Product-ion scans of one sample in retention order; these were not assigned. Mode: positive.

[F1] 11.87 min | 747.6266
M/Z|height
384.3262|122
385.3330|235
401.3566|101
402.3552|174
665.5900|59
666.6003|999
683.6119|33
684.6085|228
701.6104|34
702.6172|516

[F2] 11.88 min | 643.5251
M/Z|height
105.0711|11
122.0946|12
359.3193|62
360.3235|62
388.3543|43
564.4434|13
584.5485|13
603.5196|40
603.5460|87
643.5223|999

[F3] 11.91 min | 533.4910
M/Z|height
533.1974|24
533.2298|141
533.3215|130
533.3687|247
533.3870|95
533.4846|999

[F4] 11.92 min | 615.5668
M/Z|height
80.0531|174
95.0872|42
121.1047|143
133.0885|75
135.1142|100
227.2034|98
334.3441|158
556.5518|153
557.2384|51
592.5623|999

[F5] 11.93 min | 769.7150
M/Z|height
95.0883|49
105.0701|31
355.3073|57
384.3257|368
401.3521|356
470.4347|671
487.4496|45
487.4700|314
645.6345|77
665.5859|157
665.6135|52
674.6544|40
751.6838|707
751.7109|999
769.7153|844

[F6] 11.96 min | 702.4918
M/Z|height
105.0710|33
355.3021|39
356.3032|38
384.3264|370
385.3310|339
386.3427|282
401.3527|278
402.3564|226
403.3672|102
666.5986|999
667.6135|713
684.6136|189
685.6226|223

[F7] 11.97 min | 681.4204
M/Z|height
100.1132|42
364.3571|106
381.3843|411
645.6262|999
663.6354|301
681.4120|108

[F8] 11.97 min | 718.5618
M/Z|height
355.3012|46
384.3256|375
401.3513|339
665.5959|999
683.6053|226
701.6171|457
718.5607|137

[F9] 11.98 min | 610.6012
M/Z|height
258.2379|32
282.0505|42
320.3300|59
338.3406|104
352.3602|45
355.0711|79
356.0675|55
574.5276|47
574.5558|69
592.5610|999

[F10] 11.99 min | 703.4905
M/Z|height
105.0711|38
356.3076|32
384.3266|200
385.3308|371
386.3372|332
387.3465|175
401.3508|168
402.3580|266
403.3613|217
404.3732|75
640.5894|55
665.5928|48
667.6021|999
668.6156|852
685.6044|153
685.6345|55
686.6232|285

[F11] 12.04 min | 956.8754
M/Z|height
177.1299|32
358.3105|139
375.3216|39
375.3410|37
384.3270|135
401.3476|127
639.5775|999
665.6007|47
921.8168|161
939.8099|258
939.8464|802
939.9103|66

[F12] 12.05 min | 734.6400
M/Z|height
384.3188|342
385.3271|117
399.3400|85
400.3214|153
401.3458|137
402.3668|145
403.3708|68
417.3371|174
663.5698|439
663.6041|132
667.5972|198
681.5626|234
681.5927|500
699.5825|225
717.3323|262
717.6046|468
717.6368|217
734.6447|999

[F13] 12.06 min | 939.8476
M/Z|height
358.3091|159
375.3367|153
384.3248|167
401.3499|131
639.5785|999
921.8312|177
939.8397|880

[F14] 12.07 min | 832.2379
M/Z|height
147.0653|45
207.0323|47
221.0850|183
267.0014|65
281.0493|283
295.1042|35
326.9654|32
341.0182|80
355.0689|730
400.9810|28
415.0359|84
429.0867|98
489.0618|26
503.1027|122
815.2188|41
832.2405|999

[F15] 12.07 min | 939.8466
M/Z|height
281.0525|62
355.0685|91
355.2915|32
358.3109|97
375.3332|104
384.3329|92
401.3539|159
637.5607|43
639.5788|999
921.8225|241
921.8726|39
939.8483|712

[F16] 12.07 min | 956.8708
M/Z|height
358.3091|114
375.3382|165
384.3268|167
401.3502|159
639.5791|999
921.8234|150
921.8703|49
939.8457|900
939.8900|116
940.8707|50

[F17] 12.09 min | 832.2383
M/Z|height
147.0647|49
207.0345|32
221.0829|176
266.9960|51
281.0479|308
326.9742|28
341.0169|146
355.0685|897
400.9821|37
415.0374|145
429.0854|107
503.0988|95
577.1270|62
815.2065|28
832.2318|999

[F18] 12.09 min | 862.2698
M/Z|height
46.0691|38
73.0517|48
147.0665|69
195.0344|139
207.0360|143
221.0817|200
265.0132|46
267.0033|127
281.0492|297
281.0631|178
341.0051|105
341.0259|183
355.0664|743
355.0787|160
415.0308|303
429.0993|88
832.2891|164
862.2601|999

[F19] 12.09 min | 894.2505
M/Z|height
80.0501|999
616.5500|53
724.5766|87
724.6165|58
809.4700|61
809.5858|352

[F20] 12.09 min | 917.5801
M/Z|height
503.2508|66
521.2606|27
565.2316|14
607.2463|101
639.2836|296
723.5922|16
885.5496|139
917.5664|999

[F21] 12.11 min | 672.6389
M/Z|height
105.0729|157
107.0494|44
122.0952|47
163.0764|101
284.2831|53
344.3309|127
358.3091|120
372.3315|642
375.3425|61
386.3442|599
389.3484|167
400.3680|95
403.4095|64
654.5805|216
654.6085|162
655.6135|999
655.6476|298
672.6448|178

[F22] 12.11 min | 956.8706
M/Z|height
358.3138|142
375.3259|40
375.3402|119
384.3294|33
384.3440|38
401.3566|84
637.5798|53
639.5740|999
921.8192|144
921.8588|38
921.8791|63
939.8427|823

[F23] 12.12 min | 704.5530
M/Z|height
105.0707|48
164.0928|74
384.3259|117
385.3277|269
386.3352|288
387.3408|290
388.3461|93
401.3471|54
402.3532|142
403.3602|286
404.3666|118
405.3795|49
641.5933|79
666.5959|73
668.6024|910
669.6189|999
686.6164|139
687.6288|392

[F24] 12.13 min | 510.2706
M/Z|height
105.0698|446
107.0498|772
119.0494|208
121.0656|223
133.0665|732
145.0651|999
147.0799|290
163.0747|923
181.0866|312
189.0952|246
193.0864|398
251.1049|217
263.1080|174
269.1196|196
287.1176|182
325.1418|355
343.1537|475
475.2267|234

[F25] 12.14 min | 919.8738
M/Z|height
338.3386|55
355.3620|56
381.3829|34
619.5533|37
619.6104|999
663.6414|38
739.5737|208
901.8488|149
901.8734|45
919.8687|701

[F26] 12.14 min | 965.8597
M/Z|height
365.3624|54
381.3723|33
384.3162|33
384.3255|128
401.3542|329
619.6129|211
620.6074|42
620.6293|56
646.6348|324
647.6210|252
647.6541|180
665.5956|999
920.8336|69
920.8786|172
920.9108|155
929.8994|35
947.8742|375
965.8630|651

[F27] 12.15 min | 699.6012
M/Z|height
105.0683|45
145.0982|71
382.3139|260
384.3205|667
401.3463|652
663.5377|152
663.5776|953
663.6232|76
681.6191|999
699.6069|822

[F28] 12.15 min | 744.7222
M/Z|height
384.3284|146
386.3423|261
401.3560|146
403.3655|128
667.5516|40
667.6078|999
668.6177|91
681.5847|33
685.6177|308
685.6576|40
699.5984|40

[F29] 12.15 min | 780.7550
M/Z|height
364.3615|60
381.3866|154
386.3476|232
509.4542|71
645.6240|999
663.6284|152
663.6578|203
681.5995|41
681.6467|739
681.6887|31
723.5677|42
723.5928|191
723.6108|42
744.7045|65

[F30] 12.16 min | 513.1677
M/Z|height
43.0245|25
80.0520|51
87.0446|36
133.0614|22
147.0855|46
283.2666|16
395.1763|57
428.2115|99
445.1720|20
455.2236|123
513.1648|999

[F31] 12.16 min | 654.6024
M/Z|height
105.0713|68
107.0481|54
133.0675|96
145.0654|80
147.0804|101
159.0857|47
163.0763|159
177.0902|50
189.0909|126
262.2547|165
280.2641|188
325.1403|60
356.3577|55
618.5717|88
618.5918|52
619.2566|72
636.5871|999
654.5978|819

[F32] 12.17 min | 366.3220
M/Z|height
45.0362|69
88.0778|96
89.0610|145
93.0677|66
99.0452|204
105.0716|105
107.0491|177
133.0626|999
133.0783|177
181.0886|161
195.0373|524

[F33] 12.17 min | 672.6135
M/Z|height
105.0698|134
251.2377|121
265.2555|177
282.2776|246
283.2845|73
300.2914|75
344.3272|81
358.3058|82
372.3337|399
386.3494|310
389.3514|150
403.3806|65
618.5749|135
636.5847|82
654.5807|361
654.6047|833
655.6072|362
672.6213|999

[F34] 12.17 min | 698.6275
M/Z|height
217.1872|61
372.3299|40
384.3199|81
384.3379|122
400.3426|124
401.3535|166
509.4592|47
509.4895|257
618.5363|232
618.5550|232
639.6209|105
662.6218|213
663.5806|213
680.5931|486
680.6274|999
680.6499|54
681.6384|162
698.6190|657

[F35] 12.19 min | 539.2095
M/Z|height
73.0456|73
147.0652|624
148.0695|52
149.0651|157
221.0898|191
281.0515|999
282.0410|144
282.0590|792
283.0488|865
284.0313|867
506.0981|482
506.1180|675
522.1390|294

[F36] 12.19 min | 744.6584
M/Z|height
384.3252|326
386.3419|350
397.3841|61
401.3500|191
403.3701|139
663.5806|38
665.5874|60
667.6124|999
685.6206|396
699.5983|46

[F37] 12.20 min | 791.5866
M/Z|height
602.5241|46
666.5919|195
702.6274|225
723.6036|999
723.6357|76
774.3800|79
791.5778|212

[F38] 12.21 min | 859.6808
M/Z|height
158.1554|111
159.1500|37
195.0365|258
381.3913|47
383.3900|79
647.5912|41
647.6378|999
665.6387|339
665.6622|554
677.5742|42
677.5985|67
723.5689|39
723.5851|43
723.6149|191
739.5753|97

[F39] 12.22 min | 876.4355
M/Z|height
195.0374|162
196.0398|45
381.3858|39
382.3900|125
382.4077|47
577.5289|39
645.6075|153
645.6685|41
646.5900|41
646.6340|999
664.6110|83
664.6518|227
681.6517|63
681.6754|63
682.6472|785
723.6068|356
860.6512|318
876.4393|403

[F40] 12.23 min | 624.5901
M/Z|height
272.2550|45
334.3477|108
352.3546|103
370.3629|39
588.5642|99
606.5771|999
624.5842|437

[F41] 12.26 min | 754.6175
M/Z|height
74.0972|96
381.3754|147
381.3898|112
481.4027|54
511.4778|125
529.4831|97
529.5018|111
529.5219|63
547.5084|338
565.5000|208
645.6271|999
647.6356|78
663.6356|311
673.6591|143
681.6464|985
681.6968|76
709.6951|82
754.6213|59

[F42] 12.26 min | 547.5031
M/Z|height
85.1025|18
530.3649|314
547.4960|999

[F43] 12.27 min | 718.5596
M/Z|height
355.2986|44
384.3257|375
401.3528|343
665.5947|999
683.6046|207
701.6162|445
718.5633|69

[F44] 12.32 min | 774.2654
M/Z|height
74.0985|514
221.0848|144
222.0817|126
281.0506|122
369.1113|140
384.3217|350
401.3499|316
665.5910|999
667.6042|94
683.5974|364
683.6264|261
685.6166|143
693.6130|231
693.6299|152
701.6132|963
729.6435|278
729.6854|115
774.2541|169

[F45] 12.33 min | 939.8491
M/Z|height
384.3235|185
401.3510|263
639.5764|61
665.5892|999
683.6100|103
921.8160|76
921.8492|43
939.8467|685

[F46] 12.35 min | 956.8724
M/Z|height
384.3284|163
401.3522|231
639.5793|72
665.5967|815
683.6110|113
921.8090|72
921.8419|42
921.8696|36
939.8440|999

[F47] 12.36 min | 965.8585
M/Z|height
384.3282|198
386.3414|35
401.3550|230
645.6189|45
646.6213|87
647.6346|77
664.6533|36
665.5969|982
683.5771|50
683.6052|50
683.6260|46
947.8370|218
947.9017|39
965.8705|999

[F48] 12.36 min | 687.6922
M/Z|height
105.0710|64
386.3426|299
387.3444|677
388.3492|40
402.3551|30
403.3665|155
404.3708|234
669.5988|56
669.6298|84
670.6297|999

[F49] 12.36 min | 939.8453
M/Z|height
384.3251|206
386.3362|30
401.3569|288
639.5820|44
665.5958|999
666.6180|35
921.8264|105
921.8615|73
939.8386|765

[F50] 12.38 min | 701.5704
M/Z|height
355.3024|67
384.3271|487
401.3539|384
665.5974|999
683.6093|218

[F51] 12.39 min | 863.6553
M/Z|height
116.9688|69
134.9840|39
195.0373|999
723.6166|86
863.6570|800

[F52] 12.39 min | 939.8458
M/Z|height
384.3223|186
384.3416|40
401.3557|305
639.5897|96
665.6021|999
665.6477|36
683.5823|33
683.6066|130
921.7992|44
921.8328|127
939.8506|829

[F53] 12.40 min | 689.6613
M/Z|height
386.3355|177
387.3398|301
388.3320|89
388.3539|397
389.3456|213
389.3629|36
390.3534|107
405.3765|109
671.5847|93
672.5974|187
672.6273|336
672.6514|999

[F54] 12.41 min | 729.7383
M/Z|height
105.0715|43
384.3276|40
386.3427|561
387.3480|414
401.3588|31
403.3678|200
404.3710|175
666.6058|32
667.6097|66
669.6298|199
670.6319|999
693.6240|179
711.6425|57

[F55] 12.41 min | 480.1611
M/Z|height
87.0489|86
107.9655|71
147.0805|167
207.0305|99
223.0545|68
281.0547|115
339.2442|253
395.1769|999
395.1938|137
395.2028|46

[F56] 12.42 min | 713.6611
M/Z|height
383.3940|93
384.3217|511
384.3351|93
385.3213|93
386.3393|744
401.3511|95
403.3604|127
412.3575|305
414.3676|882
429.3812|164
431.3835|181
431.4076|99
668.6265|246
682.6729|165
695.6283|999
695.6674|250
696.6404|188
696.6654|312

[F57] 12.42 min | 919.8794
M/Z|height
105.0704|78
381.3816|95
386.3365|999
645.6279|603
645.6634|103
663.6307|125
663.6741|62
669.6068|31
919.8723|546

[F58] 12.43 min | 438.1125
M/Z|height
91.0558|367
105.0706|203
107.0501|396
107.9673|211
119.0453|65
121.0696|165
133.0652|615
145.0685|87
163.0757|498
181.0776|73
181.0914|121
195.0771|67
197.0951|169
223.1115|179
253.1239|134
297.1470|83
353.1334|999
438.1162|75

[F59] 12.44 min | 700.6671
M/Z|height
105.0702|34
355.2959|58
383.4015|63
384.3277|449
386.3438|83
401.3500|388
649.6500|43
665.5965|999
669.6385|119
682.5939|56
682.6239|42
683.6003|236
683.6285|37

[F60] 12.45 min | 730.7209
M/Z|height
105.0706|37
383.3902|40
384.3247|252
386.3403|345
387.3446|78
401.3501|164
403.3670|146
414.3709|40
667.6109|999
668.6152|31
671.6335|121
685.6152|388
694.6271|41
695.6356|64
713.6575|60

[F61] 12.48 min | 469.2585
M/Z|height
82.9465|275
86.1033|140
89.0621|95
170.1574|197
329.1669|274
353.1301|283
395.1722|999
409.2014|203

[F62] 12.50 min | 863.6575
M/Z|height
116.9670|81
195.0358|999
583.2347|51
701.6466|34
704.6200|60
720.6448|35
723.5692|105
723.5966|127
863.6456|801

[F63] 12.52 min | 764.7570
M/Z|height
102.1285|268
155.0665|76
383.4002|399
413.1901|41
575.4937|293
647.6016|52
647.6382|622
647.6685|700
663.4460|52
665.6215|131
665.6505|999
665.6907|53
687.6170|214
704.6053|298
704.6472|216
747.4911|56
747.5278|223

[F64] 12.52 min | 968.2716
M/Z|height
80.0513|861
384.3317|159
385.3328|318
386.3522|233
401.3517|400
404.3614|176
665.5970|418
665.6251|161
666.5695|145
666.5997|467
667.6163|999
668.6035|387
668.6345|242
683.6043|130
949.8755|154
950.8478|308
950.8788|327
968.2715|175

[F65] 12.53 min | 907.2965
M/Z|height
147.0654|96
207.0331|137
221.0849|355
222.0855|128
266.9977|112
281.0520|371
282.0520|151
295.1029|105
341.0174|535
342.0189|279
355.0688|922
356.0709|587
415.0377|75
416.0393|50
429.0880|999
430.0884|929
503.1083|71
504.1042|96

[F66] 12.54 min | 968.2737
M/Z|height
80.0508|999
384.3265|136
385.3275|69
386.3447|118
401.3520|159
402.3543|70
403.3652|60
665.5942|240
666.5866|125
666.6086|70
667.6093|272
667.6284|59
668.6072|73
668.6319|163
949.8530|112
950.8884|100
951.8589|104
968.2690|122

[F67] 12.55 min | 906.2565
M/Z|height
147.0665|29
207.0324|35
221.0842|106
267.0013|30
281.0516|135
295.1035|35
341.0181|194
355.0712|345
400.9857|25
415.0374|37
429.0889|451
503.1045|38
651.1412|14
889.2278|16
906.2565|999

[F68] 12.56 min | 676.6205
M/Z|height
269.2414|74
276.2694|426
294.2875|73
359.3167|128
360.3107|81
375.3395|67
377.3472|91
385.3309|108
386.3256|76
402.3626|78
478.4211|76
564.5140|150
640.5872|134
640.6138|165
641.5406|114
641.5780|445
658.6094|999
659.5970|89

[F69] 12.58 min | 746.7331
M/Z|height
355.3000|39
384.3270|419
401.3537|299
665.5958|999
666.6038|33
669.6140|41
683.6046|219
701.6146|546

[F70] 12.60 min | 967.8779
M/Z|height
384.3259|135
386.3419|171
401.3528|143
403.3672|159
665.5919|32
667.6112|999
949.8691|185
967.8757|878

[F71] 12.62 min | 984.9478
M/Z|height
384.3240|129
386.3406|127
401.3523|148
403.3690|113
665.5943|63
666.5971|123
667.6108|962
949.8647|180
967.8734|999

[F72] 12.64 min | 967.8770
M/Z|height
384.3251|107
386.3415|171
401.3522|147
403.3676|126
667.6102|999
949.8613|165
967.8752|819

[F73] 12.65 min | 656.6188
M/Z|height
252.2680|50
264.2644|130
265.2444|51
268.2580|58
270.2777|58
282.2784|213
300.2836|105
602.5818|129
620.5919|262
620.6306|30
638.6015|999
638.6453|61
639.5914|44
656.6136|581

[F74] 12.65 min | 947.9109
M/Z|height
381.3690|57
381.3925|29
629.6228|29
645.6023|22
645.6271|60
647.6059|123
647.6475|732
678.5950|114
929.8577|54
929.9074|129
947.9045|999

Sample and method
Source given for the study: unidentified soil organisms
Mass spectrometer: TripleTOF 5600
Run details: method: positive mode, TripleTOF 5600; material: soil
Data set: Nitrogen deposition soil samples
MassIVE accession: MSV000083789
